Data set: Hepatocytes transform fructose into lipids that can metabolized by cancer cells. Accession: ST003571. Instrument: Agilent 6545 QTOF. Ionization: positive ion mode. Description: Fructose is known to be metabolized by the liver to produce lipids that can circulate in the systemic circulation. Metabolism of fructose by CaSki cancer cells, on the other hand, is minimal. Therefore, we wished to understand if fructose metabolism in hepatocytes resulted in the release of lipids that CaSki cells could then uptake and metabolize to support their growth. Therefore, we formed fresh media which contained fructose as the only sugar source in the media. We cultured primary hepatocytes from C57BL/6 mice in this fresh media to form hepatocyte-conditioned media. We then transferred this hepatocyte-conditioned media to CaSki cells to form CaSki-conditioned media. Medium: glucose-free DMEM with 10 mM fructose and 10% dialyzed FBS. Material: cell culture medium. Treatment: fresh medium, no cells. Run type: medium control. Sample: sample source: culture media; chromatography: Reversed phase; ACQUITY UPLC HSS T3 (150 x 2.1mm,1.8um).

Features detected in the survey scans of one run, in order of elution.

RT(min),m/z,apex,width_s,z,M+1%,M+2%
0.64,487.4,2.9e2,4,-,-,-
0.69,588.8,4.2e2,11,-,-,-
0.72,214.9,3.4e2,13,-,-,-
0.74,487.4,3.1e2,4,-,-,-
0.74,764.8,3.0e2,12,-,-,-
0.75,880.8,3.4e2,26,-,-,-
0.84,848.5,3.4e2,13,-,-,-
0.89,804.5,3.3e2,2,-,-,-
0.89,528.4,3.1e2,3,-,-,-
0.89,892.5,3.3e2,9,-,-,-
0.90,487.4,3.9e2,19,-,-,-
0.90,610.8,2.6e2,5,-,-,-
0.94,760.5,2.8e2,3,-,-,-
0.97,566.8,3.7e2,25,-,-,-
0.99,588.8,4.0e2,7,-,-,-
0.99,716.4,2.8e2,3,-,-,-
1.00,214.9,5.7e2,18,-,-,-
1.00,528.4,2.2e2,4,-,-,-
1.06,390.9,4.7e2,33,-,-,-
1.07,892.5,2.8e2,6,-,-,-
1.09,1672.6,2.8e2,5,-,-,-
1.10,1166.7,2.8e2,10,-,-,-
1.11,528.4,3.1e2,3,-,-,-
1.11,588.8,3.0e2,9,-,-,-
1.11,1342.7,2.9e2,5,-,-,-
1.12,848.5,3.6e2,20,-,-,-
1.16,484.4,3.0e2,7,-,-,-
1.17,990.7,3.0e2,7,-,-,-
1.18,529.4,4.0e2,9,-,-,-
1.20,412.9,3.6e2,6,-,-,-
1.21,880.8,3.2e2,3,-,-,-
1.22,566.8,3.4e2,6,-,-,-
1.26,293.1,5.6e2,5,-,-,-
1.27,1153.4,3.8e2,4,-,-,-
1.28,361.3,6.3e2,4,-,-,-
1.28,325.1,4.7e2,5,-,-,-
1.28,1501.2,4.0e2,3,-,-,-
1.28,1523.2,3.3e2,3,-,-,-
1.29,1347.2,5.3e2,4,-,-,-
1.29,1100.3,5.1e2,3,-,-,-
1.29,804.5,3.7e2,13,-,-,-
1.30,175.1,5.3e2,7,-,-,-
1.32,208.1,5.7e2,4,-,-,-
1.32,225.2,5.6e2,5,-,-,-
1.32,184.1,5.6e2,3,-,-,-
1.32,189.1,5.5e2,4,-,-,-
1.32,226.1,4.9e2,5,-,-,-
1.32,198.1,4.3e2,8,-,-,-
1.32,215.1,3.9e2,3,-,-,-
1.32,370.2,3.5e2,3,-,-,-
1.32,672.4,3.0e2,5,-,-,-
1.32,269.2,2.9e2,4,-,-,-
1.32,229.1,2.8e2,6,-,-,-
1.33,201.1,6.3e2,5,-,-,-
1.33,251.1,6.2e2,8,-,-,-
1.33,155.1,5.9e2,10,-,-,-
1.33,265.1,5.9e2,4,-,-,-
1.33,224.1,5.3e2,4,-,-,-
1.33,265.0,5.2e2,3,-,-,-
1.33,315.1,5.0e2,9,-,-,-
1.33,250.2,5.0e2,14,-,-,-
1.33,187.1,4.9e2,2,-,-,-
1.33,254.1,4.8e2,5,-,-,-
1.33,231.1,4.5e2,4,-,-,-
1.33,161.1,4.4e2,3,-,-,-
1.33,156.1,3.6e2,3,-,-,-
1.33,235.1,3.5e2,5,-,-,-
1.33,228.1,3.3e2,4,-,-,-
1.33,278.2,3.3e2,3,-,-,-
1.33,259.2,3.0e2,4,-,-,-
1.33,255.1,2.6e2,2,-,-,-
1.34,188.1,6.8e2,5,-,-,-
1.34,158.1,6.6e2,5,-,-,-
1.34,199.1,6.5e2,5,-,-,-
1.34,157.1,5.8e2,7,-,-,-
1.34,160.1,5.5e2,8,-,-,-
1.34,237.1,5.4e2,6,-,-,-
1.34,252.2,5.3e2,5,-,-,-
1.34,211.2,5.3e2,3,-,-,-
1.34,159.1,5.1e2,5,-,-,-
1.34,233.1,5.1e2,10,-,-,-
1.34,235.1,5.1e2,5,-,-,-
1.34,187.1,5.0e2,4,-,-,-
1.34,225.2,4.9e2,7,-,-,-
1.34,760.5,4.5e2,25,-,-,-
1.34,223.1,4.1e2,5,-,-,-
1.34,234.2,4.0e2,5,-,-,-
1.34,231.2,3.9e2,2,-,-,-
1.34,178.1,3.9e2,9,-,-,-
1.34,189.1,3.9e2,7,-,-,-
1.34,190.1,3.7e2,4,-,-,-
1.34,255.2,3.5e2,2,-,-,-
1.34,240.1,3.5e2,3,-,-,-
1.34,272.2,3.1e2,4,-,-,-
1.34,264.1,3.0e2,3,-,-,-
1.35,209.1,6.7e2,2,-,-,-
1.35,178.1,6.7e2,3,-,-,-
1.35,161.1,6.5e2,6,-,-,-
1.35,213.2,6.5e2,5,-,-,-
1.35,201.2,6.1e2,6,-,-,-
1.35,171.1,6.0e2,3,-,-,-
1.35,222.2,5.9e2,9,-,-,-
1.35,157.1,5.4e2,5,-,-,-
1.35,173.1,5.1e2,3,-,-,-
1.35,599.4,4.5e2,3,-,-,-
1.35,214.1,4.4e2,3,-,-,-
1.35,225.2,4.1e2,6,-,-,-
1.35,267.2,3.6e2,4,-,-,-
1.35,216.2,3.3e2,4,-,-,-
1.36,201.1,6.7e2,4,-,-,-
1.36,211.1,6.5e2,4,-,-,-
1.36,302.2,6.3e2,7,-,-,-
1.36,652.4,6.1e2,7,-,-,-
1.36,220.1,5.9e2,4,-,-,-
1.36,184.1,5.8e2,5,-,-,-
1.36,198.2,5.7e2,8,-,-,-
1.36,241.2,5.1e2,7,-,-,-
1.36,229.2,5.0e2,4,-,-,-
1.36,254.2,4.9e2,3,-,-,-
1.36,238.1,4.8e2,4,-,-,-
1.36,295.2,4.1e2,2,-,-,-
1.36,257.1,4.1e2,5,-,-,-
1.36,252.1,4.1e2,7,-,-,-
1.36,189.1,3.9e2,3,-,-,-
1.36,236.1,3.8e2,5,-,-,-
1.36,282.2,3.4e2,5,-,-,-
1.36,263.2,3.4e2,4,-,-,-
1.36,279.2,3.3e2,4,-,-,-
1.36,892.5,2.9e2,12,-,-,-
1.36,273.2,2.9e2,4,-,-,-
1.37,237.2,6.1e2,6,-,-,-
1.37,187.1,6.0e2,4,-,-,-
1.37,180.1,6.0e2,5,-,-,-
1.37,172.1,5.8e2,8,-,-,-
1.37,407.2,5.7e2,4,-,-,-
1.37,215.1,4.6e2,6,-,-,-
1.37,186.1,4.6e2,4,-,-,-
1.37,268.2,4.3e2,4,-,-,-
1.37,848.5,4.0e2,5,-,-,-
1.37,305.1,3.9e2,5,-,-,-
1.37,222.1,3.9e2,5,-,-,-
1.37,158.1,3.9e2,4,-,-,-
1.37,446.3,3.6e2,6,-,-,-
1.37,215.2,3.4e2,3,-,-,-
1.37,266.2,3.3e2,3,-,-,-
1.37,296.2,3.2e2,2,-,-,-
1.37,246.1,3.2e2,3,-,-,-
1.37,262.2,3.2e2,4,-,-,-
1.37,578.3,3.0e2,3,-,-,-
1.37,172.1,5.8e2,5,-,-,-
1.37,696.4,5.3e2,6,-,-,-
1.37,341.1,5.2e2,5,-,-,-
1.37,495.2,4.8e2,3,-,-,-
1.37,200.1,4.1e2,6,-,-,-
1.37,245.1,3.7e2,4,-,-,-
1.37,550.3,3.6e2,5,-,-,-
1.37,229.1,3.4e2,6,-,-,-
1.37,297.2,3.3e2,4,-,-,-
1.37,247.2,3.2e2,7,-,-,-
1.37,234.1,3.0e2,5,-,-,-
1.37,375.1,2.3e2,4,-,-,-
1.38,209.1,5.5e2,5,-,-,-
1.38,168.1,5.4e2,7,-,-,-
1.38,222.1,5.1e2,4,-,-,-
1.38,179.1,4.7e2,8,-,-,-
1.38,182.2,4.5e2,5,-,-,-
1.38,224.2,4.3e2,4,-,-,-
1.39,300.2,6.8e2,6,-,-,-
1.39,207.1,6.8e2,7,-,-,-
1.39,194.2,6.7e2,6,-,-,-
1.39,425.2,6.1e2,6,-,-,-
1.39,423.2,6.0e2,4,-,-,-
1.39,657.4,4.5e2,4,-,-,-
1.39,199.2,3.7e2,2,-,-,-
1.40,151.1,6.4e2,4,-,-,-
1.40,467.3,5.2e2,6,-,-,-
1.40,459.3,4.5e2,6,-,-,-
1.40,511.3,3.7e2,5,-,-,-
1.40,208.2,3.7e2,4,-,-,-
1.40,244.1,3.5e2,7,-,-,-
1.40,539.3,3.2e2,3,-,-,-
1.41,150.0,6.3e2,5,-,-,-
1.41,318.2,5.3e2,7,-,-,-
1.41,163.1,4.3e2,6,-,-,-
1.42,225.2,5.5e2,3,-,-,-
1.42,516.0,5.1e2,2,-,-,-
1.42,209.1,4.9e2,9,-,-,-
1.42,451.2,4.2e2,4,-,-,-
1.42,430.9,6.6e2,3,-,-,-
1.42,206.2,4.9e2,6,-,-,-
1.42,362.2,4.4e2,5,-,-,-
1.42,498.9,4.0e2,2,-,-,-
1.43,497.2,6.5e2,3,-,-,-
1.43,363.1,6.1e2,2,-,-,-
1.43,418.3,4.8e2,6,-,-,-
1.43,374.2,3.8e2,5,-,-,-
1.44,385.3,6.6e2,4,-,-,-
1.44,192.1,4.6e2,10,-,-,-
1.44,184.2,4.3e2,9,-,-,-
1.44,541.3,4.3e2,2,-,-,-
1.44,716.4,3.4e2,15,-,-,-
1.45,289.1,6.3e2,6,-,-,-
1.45,221.1,4.3e2,11,-,-,-
1.45,228.1,3.6e2,2,-,-,-
1.46,230.2,4.9e2,12,-,-,-
1.46,319.2,4.3e2,4,-,-,-
1.46,252.2,3.8e2,4,-,-,-
1.46,416.3,3.8e2,4,-,-,-
1.47,358.2,5.9e2,8,-,-,-
1.47,178.2,4.6e2,5,-,-,-
1.47,354.9,2.6e2,2,-,-,-
1.47,275.1,5.5e2,6,-,-,-
1.47,446.3,4.5e2,4,-,-,-
1.47,259.0,4.2e2,8,-,-,-
1.48,231.1,6.5e2,5,-,-,-
1.49,264.9,6.5e2,8,-,-,-
1.49,297.2,5.5e2,6,-,-,-
1.49,402.3,4.7e2,12,-,-,-
1.49,441.2,3.9e2,5,-,-,-
1.49,224.1,3.3e2,10,-,-,-
1.50,280.9,4.3e2,8,-,-,-
1.50,303.1,3.6e2,12,-,-,-
1.52,289.2,6.1e2,6,-,-,-
1.52,205.1,5.3e2,15,-,-,-
1.52,462.8,5.1e2,13,-,-,-
1.52,229.2,6.1e2,2,-,-,-
1.52,294.2,6.1e2,5,-,-,-
1.52,223.2,3.4e2,3,-,-,-
1.53,314.2,4.5e2,8,-,-,-
1.53,660.8,2.8e2,7,-,-,-
1.54,184.2,5.2e2,3,-,-,-
1.54,280.2,5.0e2,17,-,-,-
1.54,478.8,4.5e2,3,-,-,-
1.54,356.2,4.5e2,5,-,-,-
1.54,178.2,3.8e2,4,-,-,-
1.55,456.8,5.4e2,12,-,-,-
1.55,340.2,3.8e2,3,-,-,-
1.56,284.2,6.5e2,5,-,-,-
1.56,1051.7,6.4e2,3,1,63,-
1.56,181.1,6.0e2,7,-,-,-
1.56,245.1,4.5e2,5,-,-,-
1.56,193.1,4.3e2,7,-,-,-
1.56,295.2,2.8e2,4,-,-,-
1.57,257.2,5.1e2,2,-,-,-
1.57,236.9,4.4e2,13,-,-,-
1.57,638.8,4.1e2,20,-,-,-
1.57,632.8,3.5e2,9,-,-,-
1.58,229.2,5.1e2,6,-,-,-
1.58,197.1,4.3e2,7,-,-,-
1.58,199.1,3.6e2,5,-,-,-
1.58,204.2,3.2e2,3,-,-,-
1.58,428.3,2.9e2,4,-,-,-
1.58,259.2,2.9e2,3,-,-,-
1.59,250.2,6.6e2,5,-,-,-
1.59,169.1,5.6e2,5,-,-,-
1.59,434.9,5.2e2,12,-,-,-
1.59,216.1,4.8e2,7,-,-,-
1.59,250.2,4.7e2,6,-,-,-
1.59,311.1,4.1e2,3,-,-,-
1.59,610.8,3.7e2,21,-,-,-
1.59,892.5,2.9e2,11,-,-,-
1.60,345.2,5.6e2,3,-,-,-
1.60,237.1,4.9e2,6,-,-,-
1.60,183.1,4.4e2,3,-,-,-
1.60,152.1,2.7e2,6,-,-,-
1.61,158.1,7.0e2,3,-,-,-
1.61,207.2,5.8e2,4,-,-,-
1.61,804.5,4.5e2,10,-,-,-
1.61,321.1,3.9e2,4,-,-,-
1.61,760.5,3.5e2,36,-,-,-
1.61,267.2,3.5e2,6,-,-,-
1.62,189.1,5.1e2,3,-,-,-
1.62,292.2,4.3e2,5,-,-,-
1.62,274.2,4.3e2,4,-,-,-
1.62,225.2,3.5e2,7,-,-,-
1.62,264.2,5.3e2,7,-,-,-
1.62,212.2,3.9e2,6,-,-,-
1.62,179.1,3.7e2,9,-,-,-
1.62,185.1,3.1e2,6,-,-,-
1.63,251.2,5.2e2,7,-,-,-
1.63,212.1,4.6e2,5,-,-,-
1.63,190.1,3.9e2,2,-,-,-
1.64,220.2,6.3e2,6,-,-,-
1.64,232.1,5.9e2,6,-,-,-
1.64,349.1,5.4e2,5,-,-,-
1.64,263.2,4.4e2,7,-,-,-
1.64,247.2,3.6e2,4,-,-,-
1.66,814.8,4.9e2,17,-,-,-
1.66,184.2,5.0e2,9,-,-,-
1.69,264.9,3.9e2,4,-,-,-
1.69,990.7,3.8e2,5,-,-,-
1.69,323.3,2.9e2,2,-,-,-
1.69,446.0,2.8e2,2,-,-,-
1.71,616.8,6.9e2,21,-,-,-
1.71,240.2,6.9e2,7,-,-,-
1.71,792.8,6.6e2,56,-,-,-
1.71,230.2,5.2e2,7,-,-,-
1.71,403.2,3.2e2,7,-,-,-
1.71,445.6,6.1e2,4,-,-,-
1.71,204.1,4.4e2,3,-,-,-
1.71,668.0,3.4e2,5,-,-,-
1.72,334.3,6.7e2,6,-,-,-
1.72,395.2,4.2e2,5,-,-,-
1.72,398.3,3.2e2,4,-,-,-
1.75,208.1,3.0e2,4,-,-,-
1.76,234.2,6.2e2,9,-,-,-
1.76,265.1,5.1e2,7,-,-,-
1.76,209.2,4.6e2,5,-,-,-
1.76,293.2,3.6e2,3,-,-,-
1.76,186.1,6.5e2,5,-,-,-
1.76,201.1,4.5e2,4,-,-,-
1.78,166.1,3.4e2,6,-,-,-
1.79,195.2,5.2e2,4,-,-,-
1.79,456.3,4.5e2,7,-,-,-
1.79,209.2,4.2e2,19,-,-,-
1.79,315.2,3.3e2,3,-,-,-
1.79,208.2,3.1e2,8,-,-,-
1.80,484.4,3.3e2,4,-,-,-
1.81,451.2,5.1e2,9,-,-,-
1.81,449.1,3.3e2,5,-,-,-
1.81,1166.7,3.3e2,14,-,-,-
1.81,214.9,3.1e2,6,-,-,-
1.81,241.1,4.2e2,4,-,-,-
1.81,786.8,2.8e2,3,-,-,-
1.83,292.3,4.9e2,7,-,-,-
1.83,584.4,4.0e2,6,-,-,-
1.86,445.6,3.0e2,6,-,-,-
1.87,175.1,4.5e2,10,-,-,-
1.87,209.2,3.9e2,2,-,-,-
1.88,398.3,5.6e2,7,-,-,-
1.89,373.2,6.8e2,5,-,-,-
1.89,197.2,6.6e2,6,-,-,-
1.89,713.4,5.4e2,4,-,-,-
1.89,225.2,4.7e2,5,-,-,-
1.89,156.1,3.1e2,3,-,-,-
1.91,716.4,3.5e2,15,-,-,-
1.91,514.4,4.1e2,8,-,-,-
1.92,425.3,6.2e2,6,-,-,-
1.93,163.1,5.8e2,10,-,-,-
1.93,193.2,5.4e2,3,-,-,-
1.94,477.3,5.9e2,8,-,-,-
1.95,533.3,5.8e2,7,-,-,-
1.95,504.3,4.6e2,11,-,-,-
1.96,219.2,6.4e2,5,-,-,-
1.96,246.2,5.8e2,4,-,-,-
1.96,447.3,5.2e2,12,-,-,-
1.96,185.1,5.0e2,7,-,-,-
1.96,623.4,4.1e2,2,-,-,-
1.96,254.2,4.0e2,9,-,-,-
1.96,622.4,3.8e2,5,-,-,-
1.97,505.3,5.3e2,6,-,-,-
1.97,241.2,4.7e2,6,-,-,-
1.97,189.1,4.1e2,8,-,-,-
1.97,390.9,4.1e2,2,-,-,-
1.97,804.5,3.7e2,11,-,-,-
1.98,557.3,4.4e2,6,-,-,-
1.98,506.2,4.0e2,6,-,-,-
1.98,413.2,3.5e2,3,-,-,-
1.99,418.2,6.7e2,8,-,-,-
1.99,157.1,4.6e2,4,-,-,-
2.00,1078.8,6.4e2,146,-,-,-
2.00,445.2,5.2e2,8,-,-,-
2.00,163.1,4.9e2,4,-,-,-
2.00,579.4,4.1e2,7,-,-,-
2.01,266.1,3.1e2,6,-,-,-
2.01,527.3,2.8e2,4,-,-,-
2.02,880.8,2.8e2,3,-,-,-
2.03,456.3,5.2e2,7,-,-,-
2.03,262.3,4.2e2,8,-,-,-
2.04,309.1,5.4e2,5,-,-,-
2.04,327.2,3.5e2,7,-,-,-
2.04,1452.7,3.5e2,4,-,-,-
2.05,528.4,2.8e2,3,-,-,-
2.06,469.3,4.9e2,7,-,-,-
2.06,920.6,3.9e2,9,-,-,-
2.07,513.8,4.1e2,6,-,-,-
2.08,253.2,5.8e2,6,-,-,-
2.08,267.2,3.7e2,3,-,-,-
2.08,427.3,3.3e2,7,-,-,-
2.08,964.6,3.1e2,6,-,-,-
2.09,513.3,5.1e2,10,-,-,-
2.09,572.4,2.9e2,6,-,-,-
2.10,491.3,5.5e2,15,-,-,-
2.10,588.8,4.0e2,33,-,-,-
2.10,672.4,3.0e2,3,-,-,-
2.10,1254.7,2.7e2,7,-,-,-
2.10,214.2,5.0e2,4,-,-,-
2.10,1518.6,3.6e2,7,-,-,-
2.11,447.3,5.5e2,5,-,-,-
2.11,247.2,4.0e2,5,-,-,-
2.11,357.2,4.0e2,6,-,-,-
2.11,412.9,3.8e2,42,-,-,-
2.11,572.4,3.3e2,11,-,-,-
2.12,214.9,3.2e2,8,-,-,-
2.12,764.8,2.9e2,6,-,-,-
2.13,1298.7,6.4e2,154,-,-,-
2.13,892.5,2.9e2,7,-,-,-
2.13,1166.7,2.7e2,4,-,-,-
2.16,228.3,7.0e2,3,-,-,-
2.17,390.9,4.1e2,10,-,-,-
